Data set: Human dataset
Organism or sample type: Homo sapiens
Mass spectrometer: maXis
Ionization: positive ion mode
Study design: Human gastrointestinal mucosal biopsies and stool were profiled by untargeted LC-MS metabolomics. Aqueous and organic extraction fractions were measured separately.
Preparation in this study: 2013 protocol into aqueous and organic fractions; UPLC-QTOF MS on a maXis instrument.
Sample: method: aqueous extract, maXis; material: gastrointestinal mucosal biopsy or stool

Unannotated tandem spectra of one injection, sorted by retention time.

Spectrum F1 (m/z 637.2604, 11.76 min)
{147.1055, 8}; {239.0283, 8}; {336.9993, 36}; {393.0590, 44}; {469.0826, 14}; {525.1432, 36};
{526.1476, 13}; {581.2025, 100}; {582.2040, 33}; {637.2611, 36}

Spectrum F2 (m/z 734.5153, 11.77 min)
{124.9911, 2}; {184.0601, 100}; {185.0646, 7}

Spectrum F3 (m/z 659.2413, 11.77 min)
{167.0339, 2}; {301.1187, 2}; {310.1326, 3}; {336.9984, 3}; {582.1998, 4}; {583.2040, 4};
{639.2531, 3}; {656.3945, 5}; {657.3914, 4}; {659.2391, 100}

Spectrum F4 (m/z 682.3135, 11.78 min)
{301.2556, 14}; {393.0570, 18}; {525.1431, 29}; {526.1437, 15}; {581.2029, 67}; {582.2019, 58};
{583.2126, 14}; {637.2598, 100}; {638.2625, 46}; {639.2637, 29}

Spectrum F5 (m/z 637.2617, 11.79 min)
{147.1066, 11}; {337.0009, 40}; {393.0595, 40}; {394.0634, 10}; {469.0831, 9}; {525.1445, 43};
{526.1487, 9}; {581.2030, 100}; {582.2057, 27}; {637.2615, 27}

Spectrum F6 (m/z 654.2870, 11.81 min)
{190.1507, 10}; {336.9971, 16}; {393.0597, 13}; {469.0775, 11}; {525.1436, 28}; {526.1514, 15};
{581.2022, 100}; {582.2057, 29}; {637.2613, 51}; {638.2672, 15}

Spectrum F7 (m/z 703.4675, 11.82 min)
{136.0681, 5}; {154.0408, 4}; {184.0666, 7}; {619.2217, 5}; {659.2577, 15}; {659.3424, 6};
{660.2616, 20}; {661.2707, 7}; {662.2767, 5}; {703.4655, 100}

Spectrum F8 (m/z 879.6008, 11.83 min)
{102.0899, 6}; {111.1328, 5}; {197.0647, 5}; {305.9637, 23}; {389.2145, 5}; {425.2464, 5};
{478.3159, 9}; {498.2094, 5}; {585.7792, 7}; {879.6013, 100}

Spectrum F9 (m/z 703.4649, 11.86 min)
{95.0823, 14}; {184.0648, 39}; {230.9334, 12}; {259.1656, 13}; {313.2598, 15}; {323.1230, 13};
{437.6974, 13}; {563.5148, 15}; {660.2654, 15}; {703.4713, 100}

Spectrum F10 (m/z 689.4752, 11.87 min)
{178.1085, 3}; {237.0414, 3}; {242.0189, 3}; {371.9646, 3}; {412.7202, 3}; {413.7627, 3};
{446.4549, 3}; {540.0015, 3}; {589.5129, 3}; {689.4777, 100}

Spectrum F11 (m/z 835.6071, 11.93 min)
{146.9780, 7}; {184.0724, 36}; {342.3115, 4}; {478.3308, 4}; {500.1624, 4}; {649.5006, 6};
{650.5090, 5}; {653.5519, 8}; {832.5651, 6}; {835.6078, 100}

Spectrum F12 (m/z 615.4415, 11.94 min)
{265.0735, 4}; {284.1380, 4}; {324.9615, 4}; {377.8009, 4}; {421.8960, 5}; {423.0972, 4};
{463.2675, 4}; {466.6965, 4}; {531.2087, 4}; {615.4416, 100}
